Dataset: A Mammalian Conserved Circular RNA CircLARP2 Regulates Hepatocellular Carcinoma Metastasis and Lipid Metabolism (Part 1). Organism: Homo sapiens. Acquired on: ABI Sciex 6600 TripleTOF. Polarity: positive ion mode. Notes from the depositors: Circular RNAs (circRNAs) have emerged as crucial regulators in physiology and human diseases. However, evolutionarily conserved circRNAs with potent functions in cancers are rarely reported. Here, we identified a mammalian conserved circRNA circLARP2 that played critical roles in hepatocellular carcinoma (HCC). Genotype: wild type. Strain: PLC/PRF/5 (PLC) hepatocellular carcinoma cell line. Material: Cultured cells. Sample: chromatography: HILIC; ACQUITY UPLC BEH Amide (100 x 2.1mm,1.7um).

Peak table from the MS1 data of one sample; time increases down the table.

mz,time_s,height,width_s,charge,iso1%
280.099,215,6.0e3,4,-,-
196.062,215,5.6e3,3,-,-
91.053,215,5.4e3,3,-,-
421.242,215,3.5e3,3,-,-
104.052,215,2.9e3,4,-,-
126.022,215,2.7e3,5,-,-
313.123,215,2.3e3,4,-,-
98.060,215,2.0e3,4,-,-
188.037,216,1.1e4,4,-,-
102.036,216,6.7e3,4,-,-
102.054,216,5.5e3,4,-,-
264.108,216,5.0e3,6,-,-
184.072,216,4.0e3,6,-,-
120.080,216,3.8e3,4,-,-
358.074,216,3.7e3,2,-,-
529.260,216,3.1e3,4,-,-
313.118,216,3.1e3,4,-,-
85.010,216,3.0e3,4,-,-
162.020,216,2.9e3,4,-,-
114.091,216,2.2e3,4,-,-
203.081,216,2.2e3,6,-,-
292.059,216,2.0e3,3,-,-
132.010,216,1.9e3,4,-,-
160.042,216,9.1e3,4,1,7
338.340,216,8.5e3,18,1,26
269.087,216,8.2e3,12,1,17
178.053,216,5.3e3,3,-,-
184.074,216,5.1e3,9,-,-
156.076,216,4.1e3,7,-,-
148.040,216,3.0e3,6,-,-
114.035,216,2.8e3,4,-,-
119.034,216,2.7e3,11,-,-
182.048,217,1.6e4,2,-,-
265.104,217,1.1e4,5,-,-
220.107,217,7.6e3,14,1,17
566.261,217,5.5e3,6,1,30
267.134,217,5.3e3,4,-,-
314.093,217,4.1e3,4,-,-
180.101,217,3.2e3,5,-,-
107.048,217,2.8e3,18,-,-
301.149,218,5.6e3,30,1,16
283.114,218,3.2e3,4,-,-
298.095,218,3.1e3,31,-,-
170.090,218,2.5e3,4,-,-
262.013,218,2.4e3,3,-,-
151.086,218,2.3e3,10,-,-
307.043,218,8.5e3,10,1,10
291.069,218,5.7e3,9,-,-
253.114,219,3.7e3,4,-,-
588.243,219,2.9e3,4,1,29
273.046,219,2.4e3,7,-,-
231.131,220,2.5e3,6,-,-
257.073,220,2.2e3,7,-,-
165.054,221,1.1e4,5,1,12
268.055,221,6.3e3,5,-,-
262.046,221,4.5e3,4,1,14
91.053,221,4.5e3,5,1,8
119.048,221,4.5e3,5,-,-
284.030,221,2.9e3,5,-,-
513.119,221,2.8e3,4,-,-
147.043,221,2.2e3,4,-,-
401.162,222,3.5e3,7,1,26
309.112,222,2.2e3,8,1,22
243.133,223,4.0e3,5,-,-
354.143,223,2.0e3,10,-,-
197.127,224,2.4e3,8,-,-
98.975,224,3.8e3,13,-,-
283.113,225,3.6e3,3,-,-
136.061,226,6.9e3,21,-,-
275.159,226,5.6e3,7,1,18
666.430,226,4.1e3,4,1,34
258.169,226,2.5e3,6,1,17
170.092,227,2.1e3,27,-,-
111.054,227,1.5e4,30,-,-
81.044,227,1.9e3,31,-,-
232.093,228,6.2e3,4,1,16
261.144,228,2.3e3,4,-,-
174.111,228,2.2e3,7,-,-
302.195,229,8.4e3,5,1,20
272.184,229,5.9e3,4,1,13
146.026,229,5.0e3,9,1,7
205.084,229,2.4e3,15,-,-
158.117,230,1.1e4,7,1,11
753.445,230,3.8e3,5,1,39
124.086,230,2.9e3,22,-,-
242.098,230,2.6e3,7,1,15
201.159,230,2.2e3,11,-,-
257.073,231,1.1e4,6,1,14
273.048,231,9.5e3,6,1,13
463.008,231,4.6e3,4,1,14
72.080,231,3.4e3,38,-,-
174.021,232,1.4e4,4,1,7
235.011,232,8.0e3,6,-,-
76.039,232,3.6e3,4,-,-
250.986,232,3.4e3,6,-,-
229.001,232,3.2e3,4,-,-
419.033,232,2.6e3,3,-,-
268.152,232,2.6e3,3,-,-
441.014,232,2.4e3,6,-,-
134.026,233,1.4e4,11,-,-
570.278,233,4.7e3,6,1,46
412.207,233,4.0e3,7,1,21
836.483,233,2.2e3,7,1,66
282.048,233,5.5e3,5,-,-
266.073,233,4.5e3,7,1,17
361.272,233,2.1e3,3,-,-
572.291,233,2.0e3,5,-,-
112.049,234,4.8e3,9,-,-
1087.684,234,4.0e3,5,1,63
188.175,234,3.6e3,26,-,-
238.106,234,2.2e3,6,-,-
84.080,234,2.0e3,9,-,-
209.077,234,1.9e3,7,-,-
821.473,234,1.9e3,4,-,-
244.092,234,1.9e3,3,-,-
526.311,235,1.6e4,6,1,24
187.096,235,1.3e4,7,1,8
341.303,235,9.3e3,4,-,-
268.149,235,5.3e3,5,-,-
245.409,235,4.9e3,7,-,-
273.071,235,2.6e3,6,-,-
263.144,235,2.1e3,15,-,-
129.102,235,4.9e3,9,-,-
548.295,235,4.0e3,7,1,36
405.737,235,2.6e3,8,-,-
508.298,235,2.3e3,5,1,38
233.172,235,2.3e3,30,-,-
506.286,235,2.1e3,5,1,39
339.288,236,8.0e3,5,1,27
301.152,236,4.0e3,7,-,-
546.274,236,3.7e3,3,1,41
810.466,236,2.6e3,10,1,67
418.744,236,1.9e3,8,2,71
294.059,236,8.4e3,6,-,-
146.117,236,2.8e3,6,-,-
82.052,236,2.2e3,31,-,-
278.084,237,1.2e4,5,-,-
149.023,237,3.5e3,33,1,13
268.102,237,3.2e3,13,-,-
279.093,237,2.4e3,8,-,-
226.067,237,2.1e3,4,-,-
175.057,237,2.1e3,7,-,-
124.023,237,2.1e3,10,-,-
217.063,238,5.9e3,5,-,-
605.303,238,4.8e3,4,1,29
498.281,238,4.2e3,6,-,-
607.320,238,3.5e3,4,1,31
363.288,238,3.5e3,5,1,29
365.305,238,2.9e3,5,1,26
124.086,238,2.8e3,10,-,-
625.330,238,1.9e3,4,-,-
647.312,238,1.9e3,5,1,38
496.263,239,2.3e3,6,1,28
1046.658,239,1.9e3,5,1,59
120.101,240,6.9e3,9,1,7
114.036,240,2.3e3,7,-,-
293.115,241,9.0e3,6,1,14
603.290,241,4.7e3,4,1,36
361.272,241,3.6e3,4,1,27
176.036,241,3.0e3,9,-,-
178.051,241,2.5e3,7,1,13
623.316,241,1.4e4,4,1,29
601.333,241,1.1e4,4,1,34
160.042,241,5.5e3,7,1,9
565.310,241,4.2e3,4,1,36
130.049,241,4.1e3,5,-,-
180.068,241,4.1e3,5,-,-
645.297,241,4.0e3,5,-,-
215.046,241,3.7e3,5,1,13
220.082,241,3.5e3,11,1,23
639.286,241,3.2e3,3,1,30
335.072,241,3.1e3,5,1,11
163.042,241,3.0e3,4,-,-
204.070,241,2.9e3,4,-,-
174.111,241,2.4e3,8,-,-
261.143,241,2.2e3,5,-,-
245.062,241,2.1e3,4,-,-
421.267,241,1.8e3,5,1,28
621.299,242,8.4e3,4,1,26
599.318,242,6.0e3,4,1,32
326.143,242,3.7e3,6,1,15
220.084,242,3.1e3,9,1,25
643.281,242,2.9e3,6,1,34
563.296,242,2.1e3,4,1,34
220.107,243,4.1e3,14,-,-
244.155,244,7.2e3,4,-,-
245.157,244,2.2e3,4,-,-
263.103,244,2.0e3,6,-,-
70.064,244,2.2e3,6,-,-
555.291,245,4.9e3,4,-,-
313.272,245,4.2e3,4,-,-
595.281,245,2.5e3,4,-,-
263.142,245,2.4e3,16,-,-
324.126,245,2.1e3,6,-,-
348.049,247,6.3e3,6,1,23
270.073,247,3.6e3,5,-,-
264.055,247,3.1e3,3,-,-
364.024,247,2.1e3,6,-,-
431.134,247,1.9e3,4,-,-
489.125,248,1.1e4,7,1,19
243.325,248,5.9e3,11,-,-
119.071,248,4.4e3,9,-,-
97.027,248,1.9e3,8,-,-
495.136,248,1.9e3,5,-,-
140.001,248,1.9e3,38,-,-
426.182,249,1.3e4,7,1,31
387.177,249,1.3e4,5,1,19
231.436,249,1.3e4,4,-,-
254.136,249,1.1e4,5,-,-
107.049,249,9.5e3,6,-,-
119.713,249,6.4e3,7,1,16
77.012,249,6.1e3,7,-,-
102.046,249,5.5e3,7,-,-
472.157,249,5.3e3,8,-,-
637.349,249,4.9e3,4,1,22
85.028,249,4.5e3,4,-,-
195.062,249,4.3e3,7,-,-
307.141,249,4.1e3,7,1,22
488.131,249,3.6e3,6,-,-
463.302,249,3.5e3,3,-,-
408.121,249,3.0e3,4,-,-
464.130,249,2.1e3,7,-,-
481.141,249,1.9e3,8,-,-
131.048,249,1.6e4,8,1,18
226.068,249,9.4e3,12,-,-
139.056,249,9.0e3,10,1,12
130.063,249,5.7e3,10,1,18
472.152,249,5.5e3,7,-,-
93.069,249,5.3e3,7,-,-
659.331,249,4.9e3,4,-,-
165.576,249,3.3e3,7,-,-
685.219,249,3.1e3,7,1,52
98.059,249,2.9e3,7,-,-
148.074,249,2.4e3,7,-,-
409.181,249,2.4e3,8,-,-
270.107,249,2.4e3,5,-,-
288.086,249,1.9e3,6,-,-
77.038,250,1.3e4,8,-,-
170.060,250,1.0e4,9,-,-
91.053,250,8.6e3,8,-,-
117.056,250,7.7e3,9,-,-
115.053,250,5.7e3,9,-,-
142.063,250,3.4e3,7,-,-
187.490,250,3.4e3,7,-,-
160.076,250,2.5e3,8,-,-
133.084,250,2.2e3,7,-,-
491.130,250,1.9e3,9,-,-
218.090,250,1.9e3,16,-,-
675.307,250,1.8e3,4,1,61
96.044,251,9.5e3,8,-,-
351.614,251,7.6e3,6,2,33
79.054,251,5.9e3,8,-,-
143.074,251,4.2e3,5,-,-
409.144,251,3.5e3,6,-,-
343.116,251,3.1e3,5,-,-
187.493,251,3.0e3,9,-,-
84.043,251,2.8e3,5,-,-
269.110,251,2.7e3,7,-,-
127.037,251,2.6e3,7,-,-
160.073,251,2.2e3,7,-,-
109.028,251,2.1e3,9,-,-
344.087,251,2.0e3,3,-,-
143.070,251,3.8e3,11,-,-
192.085,251,3.7e3,6,-,-
60.081,251,2.4e3,6,-,-
457.135,252,4.5e3,6,1,24
353.189,252,2.9e3,7,-,-
409.138,252,2.4e3,5,-,-
171.064,252,2.2e3,7,-,-
690.195,252,2.1e3,8,-,-
137.069,253,1.0e4,6,-,-
214.065,253,4.5e3,5,-,-
520.505,253,2.6e3,3,-,-
156.076,253,2.6e3,13,-,-
347.053,253,2.3e3,9,-,-
103.788,253,2.2e3,7,-,-
192.065,253,2.0e3,10,-,-
451.119,253,1.9e3,5,-,-
302.036,253,8.0e3,13,1,23
470.149,253,7.7e3,11,1,38
214.069,253,3.7e3,7,-,-
646.372,253,3.3e3,5,1,51
448.162,253,2.9e3,10,1,34
252.022,253,2.8e3,5,-,-
318.009,253,2.6e3,12,-,-
447.129,253,2.1e3,9,-,-
360.130,253,2.1e3,6,1,35
103.791,253,2.0e3,7,-,-
364.029,253,1.9e3,10,-,-
470.145,254,9.8e3,5,1,30
236.049,254,5.4e3,5,-,-
338.146,254,5.3e3,6,1,21
353.194,254,3.2e3,6,-,-
131.697,254,2.8e3,9,-,-
462.117,254,2.5e3,6,-,-
528.106,254,2.0e3,8,-,-
273.161,254,1.8e3,3,-,-
152.056,255,8.6e3,7,-,-
265.035,255,6.9e3,10,1,16
284.097,255,5.6e3,7,-,-
469.114,255,2.1e3,6,-,-
527.165,255,2.1e3,5,1,41
335.124,255,5.8e3,12,-,-
448.099,255,2.7e3,7,-,-
475.128,255,2.3e3,5,-,-
431.133,255,2.1e3,5,-,-
297.154,255,2.0e3,5,-,-
319.134,256,6.0e3,8,-,-
324.054,256,3.3e3,8,-,-
432.125,256,3.2e3,14,-,-
250.064,256,2.9e3,7,-,-
374.135,256,2.7e3,9,1,26
159.117,256,1.9e3,5,-,-
301.142,257,1.3e4,10,1,15
210.048,257,5.0e3,10,1,12
281.008,257,2.7e3,8,-,-
124.087,257,2.3e3,3,-,-
604.301,257,2.2e3,5,1,37
399.138,257,1.8e3,10,1,39
175.118,258,9.9e3,10,-,-
220.107,258,3.8e3,9,-,-
363.161,258,3.4e3,6,1,20
450.241,258,3.2e3,6,1,45
379.134,258,2.2e3,8,1,28
343.144,258,2.2e3,5,-,-
416.260,258,2.1e3,8,-,-
454.105,258,2.0e3,9,1,25
432.235,258,2.8e3,9,1,30
235.075,259,8.9e3,6,-,-
257.055,259,7.9e3,4,1,11
230.071,259,5.0e3,11,-,-
217.064,259,3.7e3,5,-,-
429.055,259,3.5e3,7,-,-
273.028,259,2.6e3,4,-,-
470.081,259,2.3e3,10,1,25
407.187,259,2.2e3,6,1,19
445.029,259,2.1e3,5,-,-
302.144,259,2.0e3,9,-,-
235.073,260,9.2e3,7,1,15
275.109,260,7.9e3,3,-,-
176.065,260,4.2e3,8,-,-
253.126,260,3.3e3,4,-,-
291.081,260,3.3e3,5,-,-
263.146,260,2.3e3,11,-,-
211.073,260,2.2e3,11,-,-
130.085,260,5.2e3,5,-,-
172.107,260,3.0e3,4,-,-
323.122,260,2.1e3,4,-,-
225.084,260,2.0e3,3,-,-
248.178,260,1.8e3,4,-,-
201.159,261,2.3e3,4,-,-
144.101,262,5.6e3,5,1,12
177.134,262,5.1e3,3,-,-
117.727,262,3.7e3,3,-,-
247.175,262,2.8e3,4,-,-
221.186,262,8.0e3,4,-,-
226.022,262,4.3e3,3,-,-
219.025,262,2.8e3,8,-,-
305.265,262,2.4e3,3,-,-
192.039,263,9.5e3,4,-,-
339.099,263,3.5e3,3,-,-
715.161,264,1.5e4,2,1,27
112.051,264,1.4e4,5,-,-
580.095,264,1.1e4,3,-,-
884.214,264,8.1e3,2,-,-
69.069,264,7.8e3,11,-,-
494.136,264,6.7e3,3,-,-
450.993,264,5.6e3,4,-,-
886.210,264,4.8e3,2,-,-
155.564,264,3.9e3,5,-,-
582.097,264,3.5e3,3,-,-
532.135,264,3.3e3,3,-,-
442.167,264,2.6e3,3,-,-
602.076,264,2.4e3,3,-,-
272.278,264,2.4e3,4,-,-
813.138,264,1.4e4,3,1,35
982.189,264,1.1e4,3,1,34
646.085,264,7.7e3,5,1,26
411.048,264,5.5e3,5,-,-
645.091,264,5.0e3,6,-,-
423.066,264,4.3e3,5,-,-
914.117,264,4.1e3,5,1,89
325.093,264,3.9e3,5,-,-
824.069,264,3.0e3,5,-,-
557.042,264,2.9e3,7,-,-
690.093,264,2.7e3,5,-,-
1009.089,264,2.6e3,5,-,-
761.165,264,2.1e3,4,-,-
776.051,264,2.0e3,5,-,-
592.115,264,1.9e3,5,-,-
478.040,265,7.4e3,5,-,-
509.023,265,6.5e3,6,-,-
938.015,265,4.8e3,5,1,32
746.066,265,3.2e3,5,-,-
1035.993,265,3.0e3,4,-,-
381.060,265,2.8e3,7,-,-
744.921,265,2.7e3,3,-,-
339.976,265,2.6e3,4,-,-
619.019,265,2.5e3,3,-,-
1037.994,265,2.2e3,4,-,-
